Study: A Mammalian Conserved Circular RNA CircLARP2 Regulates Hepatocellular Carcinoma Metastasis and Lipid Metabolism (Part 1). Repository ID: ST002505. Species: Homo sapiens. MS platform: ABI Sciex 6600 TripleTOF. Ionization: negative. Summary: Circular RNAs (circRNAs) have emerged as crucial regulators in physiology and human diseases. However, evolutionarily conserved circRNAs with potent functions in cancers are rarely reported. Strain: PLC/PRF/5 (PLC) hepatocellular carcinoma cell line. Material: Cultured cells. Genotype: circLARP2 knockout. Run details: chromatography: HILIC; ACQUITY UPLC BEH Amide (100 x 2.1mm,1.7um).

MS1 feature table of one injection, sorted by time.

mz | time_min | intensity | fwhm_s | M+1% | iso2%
901.6700 | 13.23 | 1.2e6 | 11 | 48 | 16
800.6124 | 13.23 | 6.4e5 | 19 | - | -
994.7030 | 13.23 | 3.5e5 | 6 | - | -
670.6021 | 13.23 | 3.0e5 | 7 | 55 | -
657.5626 | 13.23 | 2.3e5 | 5 | - | -
1001.6539 | 13.23 | 2.0e5 | 6 | 51 | -
970.6579 | 13.23 | 1.5e5 | 14 | - | -
934.5805 | 13.23 | 1.4e5 | 8 | 57 | -
1088.6857 | 13.23 | 1.4e5 | 5 | 65 | -
377.2742 | 13.23 | 1.4e5 | 44 | - | -
694.6013 | 13.23 | 1.1e5 | 8 | 47 | -
1021.7196 | 13.23 | 1.0e5 | 4 | - | -
811.6741 | 13.25 | 1.0e6 | 8 | 52 | -
890.6678 | 13.25 | 6.7e5 | 8 | 61 | 16
866.5920 | 13.25 | 5.9e5 | 9 | 46 | 15
990.7509 | 13.25 | 3.8e5 | 7 | 61 | 20
1140.7050 | 13.25 | 3.3e5 | 6 | 74 | -
1007.6716 | 13.25 | 3.1e5 | 7 | 81 | -
858.6269 | 13.25 | 2.5e5 | 18 | - | -
1104.7427 | 13.25 | 1.9e5 | 6 | 90 | -
1026.7135 | 13.25 | 1.6e5 | 5 | - | -
789.6146 | 13.25 | 1.1e5 | 5 | - | -
1247.8409 | 13.27 | 8.2e5 | 7 | 74 | 30
1315.8293 | 13.27 | 1.4e5 | 10 | - | -
794.6082 | 13.27 | 1.1e5 | 11 | 54 | -
900.6740 | 13.28 | 1.2e6 | 11 | - | -
912.6306 | 13.28 | 3.5e5 | 16 | - | -
1201.8353 | 13.28 | 3.2e5 | 8 | 72 | 38
836.5835 | 13.28 | 2.7e5 | 7 | 49 | 18
938.6453 | 13.28 | 1.6e5 | 16 | - | -
980.6201 | 13.28 | 1.3e5 | 7 | - | -
810.6404 | 13.28 | 1.1e5 | 11 | - | -
946.6955 | 13.28 | 1.0e5 | 10 | - | -
877.7056 | 13.30 | 6.6e5 | 8 | 49 | 17
784.6250 | 13.30 | 3.0e5 | 13 | - | -
1673.3770 | 13.30 | 2.4e5 | 7 | - | -
885.7119 | 13.30 | 2.0e5 | 11 | - | -
1655.3552 | 13.30 | 1.4e5 | 6 | 132 | 67
792.6139 | 13.30 | 1.4e5 | 16 | - | -
783.6127 | 13.30 | 1.1e5 | 6 | - | -
1646.3578 | 13.32 | 8.4e5 | 7 | 93 | 59
835.6505 | 13.32 | 7.4e5 | 10 | 51 | 40
975.6374 | 13.32 | 7.2e5 | 9 | 56 | 19
874.6577 | 13.32 | 6.2e5 | 20 | 57 | -
894.6620 | 13.32 | 4.6e5 | 9 | 56 | -
1714.3450 | 13.32 | 3.8e5 | 7 | 98 | 62
1043.6254 | 13.32 | 3.6e5 | 11 | 67 | 21
862.6688 | 13.32 | 3.6e5 | 10 | 59 | 28
903.6389 | 13.32 | 2.9e5 | 10 | 50 | 46
959.6606 | 13.32 | 2.5e5 | 9 | 60 | 42
929.6412 | 13.32 | 2.3e5 | 10 | 81 | -
1168.7978 | 13.32 | 1.8e5 | 6 | 62 | -
1111.6107 | 13.32 | 1.7e5 | 11 | 56 | -
990.6024 | 13.32 | 1.5e5 | 7 | 78 | -
1645.3237 | 13.32 | 1.1e5 | 9 | - | -
861.6431 | 13.34 | 1.3e5 | 8 | - | -
1782.3334 | 13.34 | 1.1e5 | 7 | 100 | -
1049.6426 | 13.35 | 4.3e5 | 10 | 59 | 22
898.5977 | 13.35 | 1.8e5 | 7 | 55 | 42
997.6270 | 13.35 | 1.3e5 | 10 | 79 | -
1357.7998 | 13.37 | 5.6e5 | 8 | 84 | 30
1243.8063 | 13.37 | 3.6e5 | 6 | 65 | 35
1238.8178 | 13.37 | 1.9e5 | 8 | 66 | -
1279.7826 | 13.37 | 1.8e5 | 5 | 60 | -
1305.7801 | 13.37 | 1.7e5 | 6 | 109 | -
1425.7876 | 13.37 | 1.6e5 | 9 | 62 | -
714.6295 | 13.37 | 1.4e5 | 6 | 43 | -
971.6249 | 13.37 | 1.4e5 | 10 | - | -
844.6094 | 13.37 | 1.3e5 | 16 | - | -
806.6149 | 13.37 | 1.3e5 | 5 | - | -
708.6019 | 13.37 | 1.1e5 | 7 | - | -
1211.7957 | 13.39 | 6.4e5 | 8 | 82 | 61
1274.8004 | 13.39 | 3.5e5 | 8 | 76 | 31
1160.8079 | 13.39 | 3.1e5 | 7 | 77 | 40
716.6235 | 13.39 | 2.4e5 | 9 | - | -
1351.7836 | 13.39 | 2.0e5 | 9 | 90 | 34
1117.6293 | 13.39 | 1.5e5 | 10 | 55 | -
1373.7688 | 13.39 | 1.3e5 | 6 | 96 | -
230.9563 | 13.39 | 1.3e5 | 25 | - | -
780.5944 | 13.41 | 8.2e5 | 8 | 53 | -
888.6324 | 13.41 | 1.8e5 | 10 | 59 | -
813.6683 | 13.41 | 1.7e5 | 9 | - | -
1196.7867 | 13.41 | 1.0e5 | 4 | - | -
696.6183 | 13.43 | 6.8e5 | 6 | 44 | 14
620.6010 | 13.43 | 4.5e5 | 8 | 45 | 13
683.5982 | 13.43 | 3.5e5 | 6 | 25 | -
656.5791 | 13.43 | 3.5e5 | 6 | - | -
871.6587 | 13.43 | 2.9e5 | 8 | - | -
734.5944 | 13.43 | 2.0e5 | 7 | 69 | -
256.9559 | 13.44 | 2.8e5 | 28 | - | -
728.6437 | 13.44 | 1.7e5 | 4 | 51 | -
650.6121 | 13.44 | 1.5e5 | 7 | 54 | -
948.7117 | 13.44 | 1.5e5 | 11 | 54 | -
682.6380 | 13.44 | 1.1e5 | 6 | - | -
810.6858 | 13.46 | 9.4e5 | 6 | 48 | -
858.6869 | 13.46 | 8.8e5 | 8 | - | -
657.5814 | 13.46 | 7.0e5 | 6 | 42 | 11
1197.7895 | 13.46 | 6.8e5 | 8 | 67 | 24
594.5854 | 13.46 | 6.0e5 | 6 | 52 | -
1264.7572 | 13.46 | 5.7e5 | 8 | 99 | 47
1202.7802 | 13.46 | 5.6e5 | 9 | 74 | 38
630.5623 | 13.46 | 5.0e5 | 6 | 45 | 40
924.6776 | 13.46 | 4.9e5 | 6 | 69 | 40
708.5768 | 13.46 | 3.1e5 | 6 | 42 | -
1378.7465 | 13.46 | 2.5e5 | 9 | 75 | 32
760.6259 | 13.46 | 1.5e5 | 8 | 47 | -
1294.7755 | 13.46 | 1.4e5 | 8 | 91 | -
899.7002 | 13.46 | 1.3e5 | 16 | - | -
771.6112 | 13.46 | 9.9e4 | 6 | - | -
637.5914 | 13.48 | 9.6e5 | 6 | 46 | 14
206.9729 | 13.48 | 9.4e5 | 59 | 7 | -
873.6782 | 13.48 | 9.0e5 | 17 | 32 | 26
1310.7565 | 13.48 | 5.5e5 | 8 | 68 | 33
1384.7613 | 13.48 | 4.9e5 | 9 | 72 | 26
1238.7555 | 13.48 | 4.8e5 | 9 | 76 | 62
1332.7395 | 13.48 | 3.7e5 | 9 | 75 | 41
1306.7417 | 13.48 | 2.0e5 | 8 | 64 | 46
844.6876 | 13.48 | 1.9e5 | 6 | - | -
1400.7266 | 13.48 | 1.9e5 | 9 | 84 | -
1233.7054 | 13.48 | 1.5e5 | 8 | 106 | -
1232.7621 | 13.48 | 1.1e5 | 9 | - | -
1218.7484 | 13.48 | 1.1e5 | 6 | 52 | -
778.6215 | 13.50 | 3.7e5 | 7 | 49 | -
822.6502 | 13.50 | 2.7e5 | 13 | - | -
1270.7691 | 13.50 | 2.4e5 | 9 | 68 | -
890.6964 | 13.50 | 2.2e5 | 5 | - | -
988.7026 | 13.50 | 2.1e5 | 9 | 73 | -
1034.7415 | 13.50 | 1.9e5 | 6 | - | -
848.6211 | 13.50 | 1.8e5 | 8 | 46 | -
1452.7484 | 13.50 | 1.7e5 | 8 | 82 | -
893.6729 | 13.50 | 1.6e5 | 6 | - | -
627.5628 | 13.50 | 1.4e5 | 5 | - | -
654.5836 | 13.50 | 1.2e5 | 4 | - | -
784.6703 | 13.51 | 8.1e5 | 6 | - | -
700.6051 | 13.51 | 6.0e5 | 7 | 58 | 44
727.6240 | 13.51 | 5.5e5 | 6 | 42 | -
1385.8924 | 13.51 | 3.8e5 | 7 | 78 | 38
898.6626 | 13.51 | 3.6e5 | 6 | 59 | -
754.6590 | 13.51 | 1.5e5 | 6 | - | -
1338.7539 | 13.51 | 1.5e5 | 10 | 75 | -
1453.8770 | 13.51 | 1.5e5 | 6 | 68 | -
850.6353 | 13.51 | 1.1e5 | 9 | - | -
922.6966 | 13.53 | 8.3e5 | 12 | 63 | -
914.6496 | 13.53 | 6.0e5 | 7 | 65 | 21
792.5833 | 13.53 | 4.1e5 | 9 | 53 | 22
722.6340 | 13.53 | 3.7e5 | 9 | 53 | -
982.6363 | 13.53 | 2.8e5 | 10 | 45 | -
786.6431 | 13.53 | 2.5e5 | 10 | 59 | -
964.6624 | 13.53 | 1.7e5 | 10 | 75 | -
746.5950 | 13.55 | 9.2e5 | 8 | 45 | 10
962.6899 | 13.55 | 4.9e5 | 9 | 62 | -
717.6184 | 13.55 | 1.8e5 | 7 | 49 | -
684.6182 | 13.57 | 7.9e5 | 9 | 45 | 11
638.6133 | 13.57 | 3.2e5 | 8 | 47 | -
760.5148 | 13.57 | 2.9e5 | 9 | 49 | -
446.9075 | 13.57 | 1.9e5 | 9 | - | -
325.1854 | 13.57 | 1.5e5 | 24 | - | -
674.5889 | 13.57 | 1.4e5 | 6 | 54 | -
311.1698 | 13.57 | 1.4e5 | 48 | - | -
452.9249 | 13.57 | 1.2e5 | 10 | - | -
514.8947 | 13.57 | 1.1e5 | 9 | - | -
777.5194 | 13.57 | 1.1e5 | 4 | - | -
789.5518 | 13.57 | 1.0e5 | 30 | - | -
242.9442 | 13.59 | 1.0e6 | 14 | 4 | -
248.9614 | 13.59 | 8.0e5 | 10 | - | -
310.9322 | 13.59 | 6.3e5 | 10 | - | -
316.9491 | 13.59 | 5.6e5 | 11 | - | -
378.9198 | 13.59 | 4.6e5 | 9 | - | -
936.6795 | 13.59 | 4.0e5 | 7 | 63 | -
304.9152 | 13.59 | 3.9e5 | 13 | - | -
1006.7451 | 13.59 | 3.7e5 | 7 | 58 | -
203.0603 | 13.59 | 3.2e5 | 57 | - | -
660.5965 | 13.59 | 3.1e5 | 6 | 53 | -
898.6948 | 13.59 | 2.6e5 | 17 | - | -
940.6655 | 13.59 | 1.9e5 | 13 | 70 | -
798.5661 | 13.59 | 1.6e5 | 8 | - | -
1022.5279 | 13.59 | 1.4e5 | 7 | - | -
288.9375 | 13.59 | 1.4e5 | 14 | - | -
691.5556 | 13.59 | 1.4e5 | 6 | - | -
294.9543 | 13.59 | 1.2e5 | 12 | - | -
339.2013 | 13.59 | 1.1e5 | 27 | - | -
306.9201 | 13.59 | 1.1e5 | 8 | - | -
841.5728 | 13.59 | 1.1e5 | 9 | - | -
1004.6662 | 13.59 | 1.0e5 | 7 | - | -
872.6782 | 13.60 | 1.3e6 | 19 | - | -
866.6684 | 13.60 | 1.1e6 | 11 | 61 | -
730.5791 | 13.60 | 8.4e5 | 8 | 46 | -
892.5696 | 13.60 | 6.4e5 | 8 | 52 | 16
822.6873 | 13.60 | 5.4e5 | 6 | 49 | 15
812.6215 | 13.60 | 3.8e5 | 9 | 53 | -
662.6124 | 13.60 | 3.6e5 | 7 | 43 | -
886.5528 | 13.60 | 3.0e5 | 10 | 54 | -
960.5572 | 13.60 | 3.0e5 | 7 | 55 | -
708.6182 | 13.60 | 3.0e5 | 10 | 65 | -
384.9368 | 13.60 | 2.6e5 | 10 | - | -
814.5525 | 13.60 | 2.5e5 | 7 | 51 | 28
954.5418 | 13.60 | 2.4e5 | 8 | 57 | -
265.1488 | 13.60 | 2.2e5 | 50 | - | -
934.6538 | 13.60 | 1.7e5 | 11 | 61 | -
226.9666 | 13.60 | 1.5e5 | 13 | - | -
